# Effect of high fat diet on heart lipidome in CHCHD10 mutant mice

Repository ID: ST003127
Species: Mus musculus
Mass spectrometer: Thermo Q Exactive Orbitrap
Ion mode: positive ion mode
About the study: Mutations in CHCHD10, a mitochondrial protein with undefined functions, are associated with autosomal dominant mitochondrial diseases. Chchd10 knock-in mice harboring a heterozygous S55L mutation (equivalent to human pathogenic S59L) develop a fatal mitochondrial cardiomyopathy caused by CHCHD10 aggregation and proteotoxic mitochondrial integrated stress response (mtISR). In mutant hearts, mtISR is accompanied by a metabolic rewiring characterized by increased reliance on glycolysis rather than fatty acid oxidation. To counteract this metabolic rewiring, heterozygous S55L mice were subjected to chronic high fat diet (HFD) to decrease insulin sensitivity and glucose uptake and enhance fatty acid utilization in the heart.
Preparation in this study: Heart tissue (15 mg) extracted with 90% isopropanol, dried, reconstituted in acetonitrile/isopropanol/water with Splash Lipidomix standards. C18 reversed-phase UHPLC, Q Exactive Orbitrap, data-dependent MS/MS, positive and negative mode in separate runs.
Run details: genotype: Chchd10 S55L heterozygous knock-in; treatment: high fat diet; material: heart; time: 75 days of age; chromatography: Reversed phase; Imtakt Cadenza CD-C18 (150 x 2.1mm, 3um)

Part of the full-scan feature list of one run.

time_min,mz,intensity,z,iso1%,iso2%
0.13,902.8167,5.0e5,-,-,-
0.13,904.8317,4.9e5,1,60,29
0.13,930.8476,4.7e5,1,57,-
0.13,928.8323,4.3e5,1,61,-
0.17,328.9152,2.7e5,1,17,60
1.79,630.0704,5.2e5,1,22,-
1.79,689.0646,5.1e5,1,23,5
1.79,705.0300,2.5e5,1,19,-
1.81,667.0823,2.3e6,1,23,-
1.81,608.0882,9.8e5,1,20,15
1.83,664.1155,2.3e6,1,27,-
1.83,786.1632,1.5e6,1,32,9
1.83,560.0784,1.2e6,1,18,-
1.83,276.1913,1.2e6,-,-,-
1.83,343.2335,1.2e6,1,14,-
1.83,588.1096,7.9e5,1,18,-
1.83,807.4345,5.6e5,1,52,-
1.83,487.1159,4.0e5,-,-,-
1.85,399.1439,3.6e6,-,-,-
1.85,696.1142,2.2e6,-,-,-
1.85,695.1322,2.1e6,-,-,-
1.85,489.1139,1.9e6,1,14,-
1.85,301.1517,1.7e6,-,-,-
1.85,602.1250,1.3e6,1,22,5
1.85,364.0644,7.9e5,-,-,-
1.85,542.0676,5.8e5,1,19,-
1.85,718.0956,4.8e5,-,-,-
1.85,484.2758,3.4e5,-,-,-
1.85,613.1588,3.3e5,-,-,-
1.85,305.0467,3.1e5,-,-,-
1.85,385.1282,2.8e5,-,-,-
1.85,688.1556,2.4e5,-,-,-
1.87,308.0905,3.8e6,-,-,-
1.87,349.0543,2.3e6,1,11,-
1.87,369.2491,1.8e6,1,17,-
1.87,432.2210,1.1e6,-,-,-
1.87,369.2127,7.1e5,-,-,-
1.87,527.1576,2.8e5,-,-,-
1.89,370.0517,5.0e6,1,10,-
1.89,284.1366,1.7e6,-,-,-
1.89,364.0526,9.5e5,-,-,-
1.89,268.1626,6.5e5,-,-,-
1.89,409.2708,4.3e5,-,-,-
1.89,289.1156,3.3e5,-,-,-
1.89,273.1415,2.7e5,-,-,-
1.91,386.0255,4.2e6,1,13,7
1.91,408.0075,2.6e6,1,8,-
1.91,262.1281,1.6e6,-,-,-
1.91,392.0335,1.2e6,-,-,-
1.91,371.0359,9.9e5,-,-,-
1.91,359.1029,6.8e5,-,-,-
1.91,429.9894,6.3e5,-,-,-
1.91,445.9632,5.7e5,-,-,-
1.91,408.9916,5.0e5,-,-,-
1.91,265.1112,4.2e5,-,-,-
1.91,352.0543,3.8e5,-,-,-
1.91,395.1685,3.6e5,-,-,-
1.91,441.1967,3.4e5,-,-,-
1.91,332.1632,3.2e5,-,-,-
1.91,393.0176,2.7e5,-,-,-
1.93,449.1166,2.6e6,-,-,-
1.93,433.1428,2.5e6,-,-,-
1.93,423.9814,1.1e6,-,-,-
1.93,330.0724,1.0e6,1,15,-
1.93,459.0358,8.8e5,-,-,-
1.93,274.8727,7.7e5,-,-,-
1.93,258.8990,7.1e5,-,-,-
1.93,345.0655,6.7e5,-,-,-
1.93,411.1608,6.6e5,-,-,-
1.93,286.1045,6.3e5,-,-,-
1.93,368.0283,5.9e5,-,-,-
1.93,264.8440,5.8e5,-,-,-
1.93,323.2171,4.2e5,-,-,-
1.93,361.0392,4.2e5,-,-,-
1.93,365.2275,3.9e5,-,-,-
1.93,265.2117,3.6e5,-,-,-
1.93,275.9755,3.4e5,-,-,-
1.93,365.1048,3.0e5,-,-,-
1.93,381.0850,3.0e5,-,-,-
1.93,270.1306,2.9e5,-,-,-
1.93,405.9840,2.5e5,-,-,-
1.93,424.9656,2.5e5,-,-,-
1.93,390.0102,2.2e5,-,-,-
1.93,307.2222,2.2e5,-,-,-
1.95,267.1100,1.9e6,1,12,-
1.95,443.0618,1.3e6,-,-,-
1.95,339.0108,1.2e6,-,-,-
1.95,406.8881,1.0e6,-,-,-
1.95,323.0836,1.0e6,-,-,-
1.95,432.1240,8.9e5,-,-,-
1.95,307.1095,8.8e5,-,-,-
1.95,438.1790,7.9e5,-,-,-
1.95,387.0098,7.7e5,-,-,-
1.95,454.1527,7.4e5,-,-,-
1.95,337.9078,6.7e5,-,-,-
1.95,392.9495,6.5e5,-,-,-
1.95,533.0223,5.8e5,-,-,-
1.95,259.8919,5.8e5,-,-,-
1.95,408.8853,5.5e5,-,-,-
1.95,354.0103,5.4e5,-,-,-
